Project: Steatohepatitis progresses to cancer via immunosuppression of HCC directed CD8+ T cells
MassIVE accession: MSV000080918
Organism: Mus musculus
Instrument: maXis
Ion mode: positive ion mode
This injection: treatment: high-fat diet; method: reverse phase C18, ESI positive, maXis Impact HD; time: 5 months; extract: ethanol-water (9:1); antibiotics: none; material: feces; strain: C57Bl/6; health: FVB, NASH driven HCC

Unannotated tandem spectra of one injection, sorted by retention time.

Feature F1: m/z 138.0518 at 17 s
121.0387 100 | 138.0517 74 | 95.0625 7 | 93.0456 6 | 122.0438 5 | 80.9492 2 | 121.0702 2 | 77.9239 2 | 114.0458 2 | 128.8401 2 | 120.9360 2 | 121.0014 1 | 123.0971 1 | 76.0103 1 | 91.0557 1

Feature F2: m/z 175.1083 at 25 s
129.1032 100 | 118.0879 55 | 159.0696 47 | 135.0798 15 | 130.1005 15 | 129.0645 14 | 97.0100 12 | 116.0722 12 | 125.0014 12 | 158.9635 10 | 130.0441 9 | 132.9574 9 | 150.9692 9 | 157.0947 8 | 120.0668 7 | 158.0918 7

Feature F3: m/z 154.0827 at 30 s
154.0806 100 | 110.0378 23 | 132.0209 18 | 136.0360 16 | 142.9539 14 | 111.0285 13 | 130.9618 9 | 136.0158 9

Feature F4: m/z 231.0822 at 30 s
231.0839 100 | 132.0992 19 | 86.0962 12 | 183.0617 8 | 221.0345 6 | 219.0161 6 | 158.0138 5 | 150.9690 5 | 195.0706 5 | 229.0139 5 | 113.9636 4 | 213.0918 4 | 100.0728 4 | 167.0357 4 | 198.0664 3 | 207.0563 3 | 215.0970 3 | 132.1664 2

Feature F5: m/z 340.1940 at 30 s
132.1008 100 | 86.0965 35 | 320.1819 13 | 292.0938 10 | 294.1181 9 | 158.9150 7 | 297.1179 7 | 331.2140 7 | 85.9949 7 | 118.0832 7 | 166.0465 7 | 84.0243 6 | 145.9517 6 | 163.0489 6 | 198.9564 6 | 189.0346 6 | 195.0314 6 | 300.0424 6

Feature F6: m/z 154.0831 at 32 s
154.0847 100 | 110.0336 53 | 131.1416 23 | 148.9751 18 | 151.0614 18 | 97.0036 14 | 132.9387 13 | 128.0433 11 | 152.1125 8

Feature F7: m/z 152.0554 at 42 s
152.0580 100 | 135.0325 21 | 136.0406 10 | 143.1134 7 | 133.9242 6 | 135.1037 5 | 133.0704 4

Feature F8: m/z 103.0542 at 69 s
103.0544 100 | 88.0248 16

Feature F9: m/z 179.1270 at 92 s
179.1250 100 | 86.0976 99 | 119.0484 30 | 147.1125 22 | 158.0661 16 | 129.1001 15 | 130.0901 13 | 84.0820 12 | 158.0345 10 | 166.0363 10 | 120.0523 9 | 135.0405 8 | 130.0443 8 | 104.0333 8 | 157.9688 8 | 158.1029 8 | 132.1004 7 | 104.0520 7

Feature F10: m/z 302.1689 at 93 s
302.1718 100 | 215.1388 73 | 185.0911 34 | 86.0983 29 | 116.0722 21 | 187.1073 18 | 157.0981 17 | 127.0475 14 | 269.1077 13 | 240.1336 12 | 172.0717 12 | 197.1237 12 | 127.0935 10 | 84.0494 10 | 186.0912 10 | 132.0995 9 | 300.1924 9 | 244.1683 9

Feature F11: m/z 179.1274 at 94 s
86.0965 100 | 119.0465 24 | 101.1083 21 | 147.1101 19 | 84.0842 16 | 84.0456 14 | 172.1286 14 | 87.0889 12 | 161.0614 12 | 145.0751 12 | 156.1212 12 | 128.0025 11 | 135.0544 11 | 158.0946 11 | 98.9719 11 | 127.0303 10 | 102.0561 9 | 143.0702 9

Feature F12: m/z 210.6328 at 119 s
165.1283 100 | 156.1126 85 | 188.1316 59 | 163.0584 40 | 191.0473 28 | 162.0567 27 | 142.9293 25 | 157.1218 25 | 151.0714 24 | 164.0599 23 | 209.0528 22 | 137.0776 22 | 208.1419 20 | 105.0514 19 | 85.8700 18 | 101.0591 18 | 133.0892 18 | 151.1841 18

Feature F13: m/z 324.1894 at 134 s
195.1112 100 | 324.1922 64 | 212.1376 49 | 196.1136 19 | 229.1560 17 | 167.1157 16 | 86.0978 16 | 120.0787 16 | 129.0998 15 | 116.0700 12 | 180.1122 12 | 322.1919 9 | 262.1572 8 | 306.1713 8 | 322.1188 8 | 121.0848 8 | 215.1389 7 | 154.0791 7

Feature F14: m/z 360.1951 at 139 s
360.1953 100 | 247.1103 57 | 86.0975 43 | 229.1178 30 | 263.1364 23 | 358.1999 22 | 120.0795 21 | 245.1269 18 | 129.1006 16 | 272.1659 16 | 221.1308 16 | 341.1981 16 | 116.0697 15 | 225.1247 15 | 183.1532 13 | 243.1347 13 | 191.1132 12 | 132.0997 12

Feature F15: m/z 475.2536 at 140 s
475.2579 100 | 197.1278 36 | 473.2476 31 | 360.1926 24 | 358.1738 21 | 86.0972 20 | 129.1003 17 | 259.1094 16 | 376.1819 15 | 136.0767 15 | 233.1321 14 | 120.0816 13 | 279.1316 13 | 457.2025 12 | 169.1304 12 | 344.1729 10 | 280.1399 10 | 215.1394 10

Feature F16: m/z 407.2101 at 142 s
407.2050 100 | 398.2051 96 | 86.0983 84 | 136.0743 71 | 247.1079 54 | 398.7091 52 | 147.1125 49 | 173.1297 47 | 251.0979 46 | 405.2205 42 | 399.2059 37 | 279.0901 37 | 294.1729 34 | 110.0696 33 | 129.1007 33 | 202.0860 33 | 263.1362 33 | 246.1219 32

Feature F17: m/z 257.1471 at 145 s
98.0603 100 | 211.1450 86 | 257.1509 86 | 126.0543 83 | 239.1437 40 | 212.1428 37 | 120.0779 21 | 238.1014 20 | 249.0328 20 | 211.1141 18 | 229.1555 17 | 246.1111 16 | 188.0732 15 | 189.0825 15 | 210.0918 13 | 223.0457 13 | 247.1137 13 | 127.0589 12

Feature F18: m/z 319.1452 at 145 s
125.0946 100 | 129.1012 75 | 149.0574 69 | 86.0976 54 | 166.0866 46 | 143.1095 42 | 116.0721 38 | 319.1464 31 | 130.0488 28 | 157.0954 28 | 229.1074 22 | 310.1772 22 | 120.0787 20 | 173.0944 20 | 136.0739 19 | 263.1460 18 | 185.1286 17 | 237.1292 17

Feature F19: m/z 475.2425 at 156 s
475.2430 100 | 167.0699 44 | 369.1336 26 | 229.1554 25 | 351.1205 17 | 86.0997 16 | 216.1190 16 | 344.1799 16 | 159.0886 16 | 473.2597 15 | 120.0821 14 | 215.0720 14 | 203.1008 13 | 211.1113 13 | 200.0447 13 | 343.1999 12 | 132.1026 12 | 136.0761 12

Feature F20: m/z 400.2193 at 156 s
400.2163 100 | 86.0960 25 | 398.2419 22 | 171.1138 20 | 231.1690 19 | 129.1019 18 | 95.0464 17 | 286.1510 17 | 110.0745 17 | 159.0716 16 | 205.0803 16 | 363.0594 15 | 288.1900 15 | 380.4338 15 | 289.0888 14 | 136.0764 14 | 116.0701 13 | 294.1881 13

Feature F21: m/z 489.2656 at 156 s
489.2672 100 | 86.0977 69 | 215.1392 47 | 183.1464 38 | 244.1263 35 | 374.1959 30 | 213.1221 28 | 487.2596 26 | 132.1002 25 | 211.1385 24 | 199.1773 22 | 116.0715 21 | 263.1383 20 | 186.1106 19 | 181.1028 18 | 169.1280 17 | 244.0933 16 | 181.0463 16

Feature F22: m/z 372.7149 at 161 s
86.0976 100 | 132.1018 81 | 371.1582 61 | 243.1328 49 | 329.1906 48 | 241.1308 37 | 120.0805 35 | 215.1364 32 | 259.1362 31 | 116.0677 29 | 209.1266 28 | 353.1854 18 | 355.1742 17 | 244.1297 17 | 245.1828 17 | 260.1164 16 | 330.1948 14 | 110.0684 14

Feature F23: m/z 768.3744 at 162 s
768.3769 100 | 201.1209 24 | 213.1236 20 | 293.1098 17 | 274.1087 16 | 401.2496 16 | 173.1279 15 | 765.3439 14 | 455.1822 12 | 468.5667 11 | 765.4216 11 | 421.2278 10 | 581.0944 10 | 766.3629 10 | 337.1662 10 | 229.1511 9 | 132.0118 9 | 215.1372 9

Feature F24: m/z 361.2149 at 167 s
86.0980 100 | 183.0896 40 | 197.1290 38 | 166.0600 21 | 229.1542 18 | 351.6584 18 | 184.0952 16 | 283.1252 16 | 359.1205 16 | 245.1279 15 | 235.1189 14 | 273.1233 14 | 213.1213 14 | 120.0804 13 | 256.0505 13 | 203.0928 13 | 310.2091 12 | 193.1053 12

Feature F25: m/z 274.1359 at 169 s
120.0792 100 | 274.1341 45 | 235.1090 19 | 110.0707 19 | 166.0589 12 | 87.0598 11 | 195.0431 11 | 129.0728 10 | 272.1325 9 | 170.1059 9 | 162.1019 9 | 195.1432 9 | 271.0942 8 | 269.1057 7 | 86.1037 7 | 178.0909 7 | 240.1177 7 | 244.0593 7

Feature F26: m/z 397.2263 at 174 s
173.1270 100 | 397.2210 56 | 143.1159 46 | 86.0974 37 | 229.1546 36 | 201.1232 26 | 146.0277 24 | 244.1281 24 | 226.1138 24 | 129.0984 20 | 353.7113 20 | 395.1226 20 | 120.0818 18 | 395.1837 18 | 220.1313 17 | 388.1974 16 | 391.1836 16 | 395.2338 14

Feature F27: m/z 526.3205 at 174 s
215.1375 100 | 526.3279 79 | 197.1276 28 | 229.1532 22 | 187.1434 22 | 393.2423 16 | 524.2485 16 | 86.0969 16 | 312.1898 15 | 294.1771 14 | 110.0715 12 | 173.1309 12 | 159.0892 10 | 370.1486 10 | 136.0722 10 | 227.0956 10 | 411.2625 10 | 216.1428 9

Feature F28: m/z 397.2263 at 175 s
173.1281 100 | 229.1543 60 | 86.0976 60 | 231.1729 43 | 143.1171 39 | 120.0758 31 | 146.0263 28 | 397.2272 27 | 338.6992 20 | 129.1004 20 | 171.1124 19 | 339.2045 19 | 201.1243 18 | 270.1821 16 | 395.1999 15 | 136.0753 15 | 387.7042 14 | 200.1279 14

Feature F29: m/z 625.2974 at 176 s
187.1057 100 | 625.2996 99 | 120.0814 32 | 292.1313 25 | 229.1523 22 | 235.1049 22 | 207.1156 20 | 622.0355 19 | 274.1171 18 | 279.1413 17 | 623.2601 14 | 137.0578 13 | 439.1969 12 | 188.1103 11 | 217.0904 11 | 213.1236 11 | 574.9737 11 | 622.3096 11

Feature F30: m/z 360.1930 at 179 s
229.1544 100 | 86.0978 49 | 159.0896 17 | 132.1034 13 | 104.0506 12 | 173.1300 11 | 199.1780 10 | 129.0987 10 | 227.1745 10 | 358.2303 9 | 230.1545 9 | 358.1725 9 | 171.0924 9 | 318.1817 9 | 235.1378 9 | 120.0795 8 | 233.1135 8 | 307.0936 8

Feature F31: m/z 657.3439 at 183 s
657.3525 100 | 229.1554 25 | 86.0980 18 | 199.1825 8 | 227.1712 7 | 250.0918 6 | 655.2742 6 | 239.1145 6 | 213.1547 5 | 244.1304 5 | 475.1429 4 | 159.0913 4 | 230.1537 4 | 337.1601 4 | 303.1648 4 | 202.1221 4 | 198.1333 4 | 341.1591 4

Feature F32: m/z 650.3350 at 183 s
650.3383 100 | 229.1544 36 | 86.0963 31 | 635.3885 30 | 120.0820 28 | 203.0981 28 | 129.1024 28 | 647.3265 25 | 143.1180 22 | 471.2307 22 | 161.0603 21 | 187.0695 21 | 647.2798 20 | 213.1201 19 | 355.1313 19 | 383.1343 19 | 648.3476 18 | 227.1503 18

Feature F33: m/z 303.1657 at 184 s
180.0992 100 | 303.1689 43 | 181.1041 37 | 173.0954 32 | 133.0644 25 | 191.1048 22 | 121.1000 19 | 209.1099 19 | 287.1245 19 | 301.0725 16 | 111.9721 15 | 186.0975 15 | 146.0638 14 | 174.0606 14 | 176.0324 13 | 101.0159 12 | 241.0507 12 | 109.0967 11

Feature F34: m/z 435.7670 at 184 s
201.1216 100 | 173.1277 85 | 422.1576 65 | 263.1374 64 | 129.1011 62 | 434.2476 60 | 433.2425 58 | 120.0795 58 | 86.0985 52 | 244.0546 47 | 116.0687 44 | 247.1407 37 | 256.0605 28 | 326.2061 25 | 352.1161 24 | 330.1652 23 | 137.0590 23 | 229.1470 23

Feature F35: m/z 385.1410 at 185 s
303.1688 100 | 180.1010 72 | 116.0690 17 | 304.1695 13 | 120.0778 12 | 124.0731 11 | 273.1230 10 | 181.1050 9 | 245.1266 8 | 301.1519 7 | 86.0975 6 | 383.1997 6 | 98.0598 5 | 213.1222 4 | 383.1375 4 | 126.0532 3 | 143.1155 3 | 378.1675 3

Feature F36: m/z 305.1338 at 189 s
305.1338 100 | 180.0993 44 | 303.1706 11 | 124.0726 8 | 120.0790 6 | 271.2077 5 | 297.1380 5 | 191.1063 4 | 229.1438 4 | 257.1207 4 | 287.1415 4 | 181.1019 3 | 245.0785 3 | 276.0046 3 | 173.0979 3 | 242.1698 3 | 277.1406 3 | 286.0870 3

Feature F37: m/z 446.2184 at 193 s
428.2080 100 | 186.0568 90 | 446.2171 81 | 314.2144 42 | 429.2109 42 | 173.1262 34 | 245.1828 31 | 201.1226 31 | 159.0470 29 | 86.0984 28 | 307.1881 24 | 410.2042 22 | 120.0792 22 | 170.0526 21 | 146.0276 20 | 267.1735 20 | 116.0656 19 | 288.1949 19

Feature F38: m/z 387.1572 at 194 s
180.1017 100 | 303.1698 44 | 305.1829 29 | 181.1029 15 | 385.2135 13 | 245.1235 12 | 86.0985 11 | 116.0710 9 | 307.1893 8 | 385.1682 8 | 273.1203 8 | 130.0618 7 | 124.0752 7 | 120.0794 6 | 263.0587 6 | 193.1085 6 | 183.0555 6 | 138.0884 6

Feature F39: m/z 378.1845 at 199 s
369.6696 100 | 159.0903 85 | 378.1878 66 | 132.0804 46 | 242.0902 37 | 370.1706 29 | 110.0703 23 | 170.0570 22 | 355.6741 20 | 86.0979 18 | 279.1613 17 | 263.1382 17 | 84.0825 16 | 189.0486 16 | 353.1582 16 | 371.1810 14 | 141.0688 14 | 122.0694 13

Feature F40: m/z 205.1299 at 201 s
205.1277 100 | 178.1186 16 | 139.0485 6 | 182.0731 5 | 164.0561 5 | 189.0425 5 | 196.1275 5 | 186.0563 4 | 141.1226 4 | 185.0334 4 | 190.0595 3 | 181.1038 3 | 146.9716 2 | 157.0800 2 | 179.1222 2

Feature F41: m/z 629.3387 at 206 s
629.3452 100 | 391.1964 66 | 278.1122 59 | 627.3456 53 | 125.0700 49 | 86.0971 45 | 136.0759 39 | 330.1631 33 | 498.2867 32 | 504.2793 31 | 116.0685 29 | 249.1622 29 | 165.0529 28 | 574.5588 27 | 625.8803 25 | 301.1071 24 | 499.2882 24 | 224.1424 24

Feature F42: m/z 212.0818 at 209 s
212.0824 100 | 187.0056 8 | 205.0130 5 | 165.1497 4 | 204.0361 4 | 202.1253 3 | 203.0768 3 | 149.0618 3 | 148.0805 3 | 202.9990 3 | 177.9809 2 | 116.0752 2 | 107.0488 2 | 177.0170 2 | 164.1453 1 | 128.0019 1 | 160.0306 1 | 156.0513 1

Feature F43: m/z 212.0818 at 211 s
212.0827 100 | 205.0195 9 | 203.0728 7 | 210.1081 6 | 84.9632 5 | 149.0584 5 | 204.0311 5 | 113.0706 4 | 187.0053 4 | 179.1479 3 | 150.0620 3 | 200.0808 3 | 168.1396 3 | 159.0654 3 | 148.0773 3 | 180.0640 2 | 191.0756 2 | 144.0085 2

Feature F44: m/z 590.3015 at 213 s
213.1225 100 | 590.3051 87 | 360.1919 12 | 229.1501 12 | 203.1202 12 | 214.1277 11 | 587.2749 8 | 231.1104 6 | 245.1273 6 | 120.0800 6 | 475.2563 6 | 217.1281 5 | 536.2678 5 | 239.0540 5 | 328.2229 5 | 166.0894 5 | 588.3289 5 | 137.0612 4

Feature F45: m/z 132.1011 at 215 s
132.1023 100 | 86.0961 58

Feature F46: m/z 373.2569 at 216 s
373.2600 100 | 144.0806 68 | 274.1878 26 | 161.1059 14 | 371.1544 12 | 213.1569 12 | 371.1965 9 | 197.1359 8 | 229.1186 8 | 275.1963 8 | 214.1658 7 | 287.1261 7 | 356.2386 7 | 357.1783 6 | 216.1413 6 | 353.2560 6 | 147.0686 6 | 219.1708 6

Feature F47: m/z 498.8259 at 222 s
498.8246 100 | 187.1436 60 | 244.1647 41 | 313.1812 28 | 215.1342 22 | 391.7597 21 | 313.1481 18 | 188.1446 17 | 497.2172 16 | 120.0781 15 | 242.1482 15 | 229.1528 15 | 448.3076 15 | 151.0371 15 | 497.2736 15 | 314.1859 14 | 295.0908 13 | 414.2310 13

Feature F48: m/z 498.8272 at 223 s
215.1387 100 | 498.8303 87 | 187.1422 64 | 86.0986 42 | 244.1636 35 | 391.7563 32 | 496.2132 26 | 172.1101 26 | 313.1874 25 | 120.0785 22 | 188.1506 20 | 216.1449 17 | 245.1727 17 | 182.0926 16 | 408.2618 15 | 242.1485 14 | 392.2644 14 | 277.1110 13

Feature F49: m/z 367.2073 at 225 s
367.2049 100 | 365.1965 30 | 365.1090 22 | 270.1292 20 | 270.1079 18 | 144.0783 15 | 349.1872 12 | 219.1756 12 | 347.1770 11 | 130.0875 11 | 284.1051 11 | 106.0756 10 | 121.1070 10 | 162.0625 9 | 181.0998 9 | 150.0330 9 | 97.0676 9 | 226.1169 9

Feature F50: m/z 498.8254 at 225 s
498.8261 100 | 244.1646 51 | 215.1378 49 | 187.1437 46 | 86.0980 31 | 313.1873 23 | 391.7562 23 | 184.0759 21 | 497.2664 20 | 496.2977 17 | 392.2586 14 | 357.2522 14 | 497.2996 12 | 186.0130 11 | 155.0815 11 | 242.1452 10 | 120.0828 9 | 245.1621 9

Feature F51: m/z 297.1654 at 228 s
297.1648 100 | 121.1059 15 | 278.2173 14 | 280.0510 13 | 277.2120 13 | 259.2002 12 | 248.1653 11 | 145.1008 11 | 241.1658 11 | 145.0674 10 | 127.0862 10 | 144.0725 9 | 149.0990 9 | 163.0759 9 | 236.1378 9 | 76.0213 9 | 245.1152 9 | 282.1969 9

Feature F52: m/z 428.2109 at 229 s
146.0269 100 | 86.0969 21 | 426.1967 17 | 120.0847 16 | 426.2776 15 | 315.1594 14 | 234.1261 14 | 151.1217 13 | 262.1690 13 | 421.1997 13 | 187.0588 13 | 295.2415 13 | 180.1407 13 | 418.6789 13 | 371.2074 11 | 383.1684 11 | 423.8547 11 | 118.0623 11

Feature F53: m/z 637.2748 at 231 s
177.0542 100 | 145.0262 27 | 637.2768 26 | 345.1442 20 | 407.1610 11 | 441.1964 9 | 247.1084 8 | 373.1281 7 | 346.1501 7 | 367.1764 7 | 147.0425 6 | 117.0379 6 | 635.2466 6 | 634.3804 5 | 442.1950 5 | 619.2592 5 | 620.2801 5 | 125.0989 5

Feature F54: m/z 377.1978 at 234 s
277.2160 100 | 295.2279 66 | 99.0836 45 | 147.1076 30 | 179.1437 30 | 213.1656 26 | 151.1103 25 | 189.1040 24 | 249.0992 23 | 248.1437 22 | 278.2167 22 | 133.0999 22 | 296.2311 22 | 209.1192 20 | 161.1331 19 | 277.1846 18 | 361.1939 18 | 145.1009 17

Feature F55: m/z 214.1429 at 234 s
214.1403 100 | 168.1369 44 | 172.1296 43 | 131.0426 18 | 161.9996 17 | 84.0498 16 | 86.0983 15 | 192.0791 13 | 203.0947 11 | 153.0906 10 | 159.0518 10 | 196.1182 10 | 132.1041 10 | 183.0629 9 | 202.1010 9 | 207.0454 9 | 126.1219 9 | 150.0135 8

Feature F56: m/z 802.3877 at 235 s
802.3901 100 | 529.2783 61 | 256.1415 25 | 412.1963 21 | 463.1877 16 | 284.1384 13 | 229.1195 13 | 246.1456 12 | 530.2816 12 | 177.0553 12 | 159.0888 11 | 257.1472 10 | 229.1537 9 | 800.4487 9 | 274.1188 8 | 187.1451 7 | 183.1477 7 | 147.0461 7

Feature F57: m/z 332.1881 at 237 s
219.1360 100 | 315.1649 91 | 330.1145 88 | 285.1863 86 | 237.1505 73 | 267.1754 62 | 121.0654 55 | 316.1775 46 | 211.1228 44 | 212.1284 37 | 313.1758 37 | 297.1609 36 | 295.1993 34 | 255.1597 32 | 159.1155 31 | 174.1305 30 | 177.1257 30 | 287.1234 29

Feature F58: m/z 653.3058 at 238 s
653.3098 100 | 167.0698 60 | 369.1347 47 | 351.1230 35 | 137.0604 31 | 177.0538 29 | 267.1650 29 | 337.1117 28 | 215.0727 27 | 263.1441 27 | 277.0858 19 | 319.0967 18 | 193.0854 18 | 352.1217 16 | 201.1207 14 | 651.3502 14 | 162.0946 13 | 181.0483 13

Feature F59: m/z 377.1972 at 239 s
245.1378 100 | 277.2177 60 | 295.2266 46 | 227.1268 29 | 179.1410 25 | 99.0804 25 | 375.2128 21 | 125.0993 20 | 246.1375 20 | 278.2206 20 | 209.1515 18 | 105.0720 17 | 189.1054 15 | 181.1201 15 | 375.1744 14 | 147.0812 13 | 241.1903 13 | 296.2251 13

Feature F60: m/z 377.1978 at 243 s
277.2145 100 | 295.2268 94 | 151.1124 55 | 99.0800 42 | 179.1406 42 | 245.1391 41 | 209.1180 35 | 181.1215 33 | 161.1297 24 | 133.1016 23 | 132.0523 22 | 163.1105 22 | 296.2287 22 | 278.2195 21 | 375.1667 20 | 119.0839 19 | 171.1004 18 | 377.2001 17
